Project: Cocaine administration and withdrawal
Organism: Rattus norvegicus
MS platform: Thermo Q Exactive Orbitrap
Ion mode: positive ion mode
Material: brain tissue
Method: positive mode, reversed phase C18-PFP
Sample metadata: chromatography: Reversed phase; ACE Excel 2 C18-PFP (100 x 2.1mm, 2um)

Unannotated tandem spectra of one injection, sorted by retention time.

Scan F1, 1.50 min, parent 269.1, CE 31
137.1 10000

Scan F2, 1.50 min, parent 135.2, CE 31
89.1 10000

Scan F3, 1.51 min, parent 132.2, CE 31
86.1 10000

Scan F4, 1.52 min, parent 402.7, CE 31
329.2 10000
392.9 8345
271.1 7920
385.1 6162
386.3 4141
271.8 2196
288.5 1587
330.1 1547
315.8 1470
312.2 1318

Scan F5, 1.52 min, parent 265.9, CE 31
132.2 10000
191.1 9922
135.2 4062
251.0 3772
234.0 2739
219.0 2573
247.1 2217
176.0 1737
248.1 1475
190.0 1093

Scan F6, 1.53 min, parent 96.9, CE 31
97.3 10000

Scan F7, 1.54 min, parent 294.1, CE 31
276.1 10000

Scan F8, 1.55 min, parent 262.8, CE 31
145.1 10000
85.1 9609
216.1 3232
231.1 2827
172.9 1776
245.1 1776
185.1 1724
244.0 1340
217.1 1227
189.1 1145

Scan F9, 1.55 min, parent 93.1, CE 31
75.1 10000
57.0 1401

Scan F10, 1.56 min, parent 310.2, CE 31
213.1 10000
195.0 3240
126.0 1663
116.2 1030
214.1 498
98.1 373
167.1 273

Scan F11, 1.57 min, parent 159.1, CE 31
99.1 10000
100.1 5820
141.2 1713
117.1 1008
140.5 242

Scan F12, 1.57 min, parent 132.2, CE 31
86.3 10000

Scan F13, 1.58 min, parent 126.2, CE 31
109.2 10000

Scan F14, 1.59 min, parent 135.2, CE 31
89.2 10000

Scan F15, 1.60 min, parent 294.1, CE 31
276.2 10000

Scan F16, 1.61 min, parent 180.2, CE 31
137.1 10000
163.1 6597
180.1 4404
162.1 3643
134.1 3403
135.2 3167
133.2 2410
110.1 2064
138.2 933
152.1 799

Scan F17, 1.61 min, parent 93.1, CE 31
75.1 10000
57.2 1193

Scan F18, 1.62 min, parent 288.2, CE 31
270.1 10000

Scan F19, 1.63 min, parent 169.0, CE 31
152.1 10000
151.1 7256
123.2 3755
141.2 2233
150.2 887
137.0 789
107.2 524
109.2 276
140.1 250

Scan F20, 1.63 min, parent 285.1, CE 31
153.2 10000

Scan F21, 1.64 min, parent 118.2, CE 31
72.1 10000
100.1 502

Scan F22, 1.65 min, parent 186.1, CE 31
169.1 10000
167.1 9243
168.3 5967
110.1 5063
170.0 4229
157.1 2808
123.3 2148
139.1 1846
186.1 1343
140.2 1294

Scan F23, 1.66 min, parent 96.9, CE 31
79.2 10000
69.2 7197
55.1 2336
67.3 643
65.5 604
97.2 592
70.1 238

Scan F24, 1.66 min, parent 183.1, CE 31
155.1 10000
156.2 643
126.1 478
135.1 371
165.1 353
152.1 270
134.2 204

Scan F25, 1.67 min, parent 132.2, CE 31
86.1 10000
114.1 274

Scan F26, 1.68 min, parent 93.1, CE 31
75.1 10000
57.2 1194

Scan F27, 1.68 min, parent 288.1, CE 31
270.1 10000

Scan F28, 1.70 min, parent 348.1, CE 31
331.0 10000
330.2 9106
285.0 5571
313.0 3230
302.0 2671
329.3 1338
267.1 503
332.1 309
209.1 240
286.2 210

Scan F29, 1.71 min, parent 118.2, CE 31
72.1 10000
100.0 491

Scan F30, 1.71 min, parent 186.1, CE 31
169.0 10000
167.1 9058
168.2 5430
110.1 4956
170.0 4463
123.2 2418
139.1 1854
157.1 1804
151.1 1143
140.1 1132

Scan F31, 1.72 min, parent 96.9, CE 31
69.1 10000
79.2 9780
55.1 4187
67.2 852
97.0 817
66.1 280

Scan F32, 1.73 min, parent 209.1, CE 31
192.1 10000
163.2 263

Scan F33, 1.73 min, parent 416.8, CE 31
209.2 10000
192.2 2664
399.1 335
146.1 303
400.2 256

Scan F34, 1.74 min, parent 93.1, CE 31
75.1 10000
57.1 1191

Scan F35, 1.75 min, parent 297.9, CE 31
152.2 10000
166.1 347

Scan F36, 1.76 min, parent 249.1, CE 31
231.0 10000
144.1 3088
207.0 2703
161.0 2173
120.1 2075
203.1 997

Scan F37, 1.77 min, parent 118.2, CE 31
72.1 10000
100.1 430

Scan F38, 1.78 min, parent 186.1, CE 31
169.1 10000
167.1 8755
168.3 6367
170.1 4336
110.1 4192
123.1 2361
157.2 1970
158.1 1893
151.2 1449
139.1 1422

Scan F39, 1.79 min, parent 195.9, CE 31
164.0 10000
178.1 3040
154.1 2590
89.2 2070
133.1 1896
177.0 1484
151.1 963
149.1 774
70.2 671
138.2 618

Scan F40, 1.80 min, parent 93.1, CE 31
75.1 10000
57.1 1398

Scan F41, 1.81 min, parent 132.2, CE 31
86.2 10000
114.1 221

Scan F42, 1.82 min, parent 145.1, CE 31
85.1 10000
127.1 9580
99.1 1624
126.2 774
86.2 673
103.1 540
98.2 451

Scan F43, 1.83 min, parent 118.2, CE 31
72.1 10000
100.1 336

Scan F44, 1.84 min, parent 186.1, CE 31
134.1 10000
169.0 3318
167.1 2927
168.2 2159
110.1 1637
170.0 1482
123.2 862
157.0 745
135.1 716
139.1 517

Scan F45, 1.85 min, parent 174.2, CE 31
128.2 10000
127.3 3062
129.1 441
157.1 418
156.1 260

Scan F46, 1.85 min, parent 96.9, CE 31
69.3 10000
79.0 7378
55.2 4990
97.0 662

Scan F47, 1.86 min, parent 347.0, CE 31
174.2 10000
128.2 484

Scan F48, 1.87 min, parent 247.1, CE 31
118.1 10000
230.1 3196
72.2 1301
229.1 811
184.1 501

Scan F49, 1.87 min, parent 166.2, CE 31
120.1 10000
149.1 340
121.2 255

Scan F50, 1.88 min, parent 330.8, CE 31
166.1 10000
120.2 600

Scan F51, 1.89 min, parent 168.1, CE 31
121.1 10000
120.2 1584
122.2 393
150.1 355

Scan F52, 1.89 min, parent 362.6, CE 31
344.2 10000
345.2 864
287.2 714
343.1 532
315.9 510
200.0 446
286.2 446
166.2 408
339.4 377
198.2 376

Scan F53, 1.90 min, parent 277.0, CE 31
147.1 10000
259.2 3237
231.0 298
232.1 269
258.2 224

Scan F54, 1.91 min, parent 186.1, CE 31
169.0 10000
167.1 6562
110.1 4111
170.1 3408
168.1 3210
123.2 1761
139.1 1589
150.9 1489
157.1 1447
140.1 1140

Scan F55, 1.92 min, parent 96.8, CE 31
79.1 10000
69.1 7515
55.1 2881
67.2 565
87.2 252
75.1 241

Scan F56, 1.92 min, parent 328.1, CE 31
310.2 10000

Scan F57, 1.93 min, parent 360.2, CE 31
198.1 10000
180.2 429
124.1 353

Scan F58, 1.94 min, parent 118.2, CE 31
72.1 10000
100.1 336

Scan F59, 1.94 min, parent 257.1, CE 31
223.6 10000
193.3 5513
238.3 2222
123.1 1177
210.2 730
173.2 386
164.8 371
239.0 328
143.2 316
202.2 224

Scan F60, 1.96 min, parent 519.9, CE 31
196.1 10000
358.0 2610
154.2 280

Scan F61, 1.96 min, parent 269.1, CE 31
252.0 10000
223.1 2153
206.1 1059

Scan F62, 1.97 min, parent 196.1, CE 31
121.1 10000
168.1 9937
164.0 4443
181.1 1305
89.1 1024
133.1 905
169.1 873
140.2 547
196.1 529
177.1 521

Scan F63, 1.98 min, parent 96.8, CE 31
79.2 10000
69.1 8022
55.2 2749
67.1 591

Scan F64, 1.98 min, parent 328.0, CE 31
310.1 10000

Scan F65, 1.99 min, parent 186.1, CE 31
169.0 10000
167.1 7676
168.2 4536
110.1 4436
170.0 3647
123.2 2201
151.0 1849
157.1 1655
139.2 1350
140.1 1185

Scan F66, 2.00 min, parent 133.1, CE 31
86.2 10000
115.1 2357
101.1 889
87.2 774
73.1 420
114.2 329

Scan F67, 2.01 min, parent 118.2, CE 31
72.1 10000
100.1 244

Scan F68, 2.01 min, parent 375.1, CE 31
358.1 10000
340.1 6870
357.3 2024
356.5 223

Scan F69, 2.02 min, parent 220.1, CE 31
202.1 10000
90.1 4065
184.1 2563
116.1 474
203.2 342
174.2 307
72.0 292

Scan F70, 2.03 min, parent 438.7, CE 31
421.2 10000
223.1 6367
420.0 5854
276.2 4854
376.1 3733
152.2 3140
196.1 3047
373.4 2930
379.1 2294
429.9 2241

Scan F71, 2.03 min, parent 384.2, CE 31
252.1 10000
253.1 458

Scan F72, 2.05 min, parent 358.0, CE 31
196.1 10000
340.1 920
137.1 329
154.2 326

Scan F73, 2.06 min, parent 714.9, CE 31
358.0 10000
520.0 1494
604.4 1014
552.3 728
696.9 603
357.4 583
638.3 536
699.7 482
660.5 479
686.5 413

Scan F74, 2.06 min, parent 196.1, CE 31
154.1 10000
137.1 4199
164.0 1537
179.1 559

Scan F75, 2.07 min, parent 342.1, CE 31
180.1 10000
324.4 3574
325.2 1779
323.1 1647
333.7 1420
296.1 1300
300.2 1184
332.4 1034
311.2 875
314.1 864

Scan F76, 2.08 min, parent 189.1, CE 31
143.1 10000
171.0 5781
132.1 2130

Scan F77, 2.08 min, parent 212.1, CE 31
194.0 10000
193.4 1840
150.1 754
169.2 290
149.1 216

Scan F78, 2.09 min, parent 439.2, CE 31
223.1 10000
152.1 2993
224.1 1324
355.9 418
135.2 280
153.2 223

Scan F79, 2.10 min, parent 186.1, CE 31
167.0 10000
169.0 9771
110.1 5352
168.2 5259
170.1 2430
157.1 2169
123.2 2052
139.3 1857
126.1 1566
125.2 1483

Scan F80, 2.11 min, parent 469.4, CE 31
185.1 10000
157.2 6274
451.3 3083
454.0 1454
186.1 831
256.1 701
450.2 664
158.3 627
423.1 626
156.2 616

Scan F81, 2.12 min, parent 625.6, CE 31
564.0 10000
503.5 7397
607.6 3484
540.3 2200
571.8 1776
579.6 1765
419.1 1393
601.4 985
572.6 957
391.2 912

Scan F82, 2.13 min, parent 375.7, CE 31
185.1 10000
157.2 8594
235.0 4675
358.1 4294
340.2 3657
207.1 3027
336.4 2979
280.3 2859
357.5 2825
252.6 2349

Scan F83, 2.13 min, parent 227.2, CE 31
209.2 10000
100.2 598
210.2 244
117.2 235

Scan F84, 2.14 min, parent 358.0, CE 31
196.1 10000
269.2 3457
340.2 1827
339.3 1735
298.1 1163
326.1 1154
267.1 839
349.3 772
311.2 751
271.4 640

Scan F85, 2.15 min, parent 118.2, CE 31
72.1 10000
100.1 260

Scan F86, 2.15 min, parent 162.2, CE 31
145.1 10000
144.1 7207
117.1 5713
143.1 4590
130.0 4424
116.1 3569
132.1 3347
162.1 2993
133.2 2830
119.1 2615

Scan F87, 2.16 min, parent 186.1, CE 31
167.1 10000
169.0 8179
110.1 6147
168.2 5376
157.1 2017
123.1 1956
170.0 1921
139.1 1896
151.2 1146
140.1 986

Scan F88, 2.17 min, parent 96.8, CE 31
79.1 10000
69.1 8535
55.1 3140
67.3 721
88.1 269

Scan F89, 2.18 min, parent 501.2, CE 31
372.0 10000
426.2 974
355.1 881
483.2 813
441.2 392
354.2 267
370.2 243
442.1 210

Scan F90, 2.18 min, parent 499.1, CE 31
370.1 10000
440.1 6392
353.1 2103
352.1 1841
365.1 1115
424.2 975
224.0 790
481.1 590
321.2 475
267.0 398

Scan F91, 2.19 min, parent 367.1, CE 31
349.1 10000
229.2 1169
331.1 1101
271.2 409

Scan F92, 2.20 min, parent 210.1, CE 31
192.1 10000
193.1 3481
191.1 2058

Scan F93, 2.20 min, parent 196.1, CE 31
154.0 10000
137.1 4465
179.1 556
164.0 260

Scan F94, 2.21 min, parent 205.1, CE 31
188.1 10000

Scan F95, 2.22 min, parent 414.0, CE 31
205.1 10000
210.1 6479
209.2 4126
188.2 3103
192.1 1599
191.1 938
193.2 530
146.1 236

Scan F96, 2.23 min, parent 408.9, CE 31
205.1 10000
188.1 2607
146.1 232

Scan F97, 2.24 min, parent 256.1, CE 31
239.1 10000

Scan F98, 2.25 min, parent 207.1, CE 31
189.0 10000
190.1 1377

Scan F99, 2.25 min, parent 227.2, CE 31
209.2 10000
100.2 457

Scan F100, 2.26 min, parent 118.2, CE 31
72.1 10000
100.1 204

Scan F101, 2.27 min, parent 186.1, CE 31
169.0 10000
167.1 9795
110.1 6460
168.2 5430
170.0 4167
123.2 2527
157.1 2057
139.1 1884
140.2 1826
151.2 1102

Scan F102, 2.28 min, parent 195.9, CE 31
163.9 10000
154.1 714
178.1 643
177.1 528
151.1 439
133.2 385
137.2 317
89.1 274
70.1 272
179.2 210

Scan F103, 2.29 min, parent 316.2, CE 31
102.1 10000
123.1 2449
184.1 679
128.1 375
115.2 305
133.0 237

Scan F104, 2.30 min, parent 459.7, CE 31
450.7 10000
156.2 5713
446.1 5156
368.1 5054
443.3 4644
427.1 1895
412.3 1434
377.1 1245
395.1 1008
438.5 880

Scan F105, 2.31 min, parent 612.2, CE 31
574.8 10000
600.4 4221
569.3 1523
594.4 1119
554.6 959
508.4 939
490.2 840
556.6 709
560.6 649
551.4 648

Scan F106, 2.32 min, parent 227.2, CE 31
209.2 10000
100.2 611
117.2 223
210.2 212

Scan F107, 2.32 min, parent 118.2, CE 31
72.1 10000
100.1 235

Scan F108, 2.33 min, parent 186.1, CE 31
167.1 10000
169.0 9443
110.1 5635
168.2 4749
157.0 2573
123.1 1846
170.1 1831
139.1 1685
150.9 1571
149.1 1042

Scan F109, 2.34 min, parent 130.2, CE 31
74.1 10000
130.2 5352
57.1 1755
84.2 669
112.1 402
75.1 285

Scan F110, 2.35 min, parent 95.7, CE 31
67.1 10000
68.3 4875
77.2 1339
86.2 508
76.5 504
69.1 457

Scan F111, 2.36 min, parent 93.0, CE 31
75.1 10000
57.0 2020
77.5 280

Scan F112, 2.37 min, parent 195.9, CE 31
163.9 10000
153.1 1735
178.1 540
152.1 519
154.2 506
177.1 451
167.0 324
151.1 310
179.1 277
133.2 208

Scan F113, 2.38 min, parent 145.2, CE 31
85.1 10000
127.1 9990
99.1 1744
86.1 640
126.3 566
103.2 545
98.2 476
88.2 279
101.0 257

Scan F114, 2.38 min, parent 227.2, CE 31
209.2 10000
100.2 655
210.2 358

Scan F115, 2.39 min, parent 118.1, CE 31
72.1 10000
100.2 228

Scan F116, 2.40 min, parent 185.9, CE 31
167.1 10000
110.1 6309
169.1 5513
168.2 4629
170.1 2356
157.1 2318
139.1 1615
123.2 1432
149.1 999
151.1 933

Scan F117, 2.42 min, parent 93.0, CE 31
75.2 10000
57.2 1570
74.3 1097
77.1 554
91.2 381

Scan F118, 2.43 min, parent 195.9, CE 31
164.0 10000
178.1 473
177.1 417
154.1 284
151.0 282
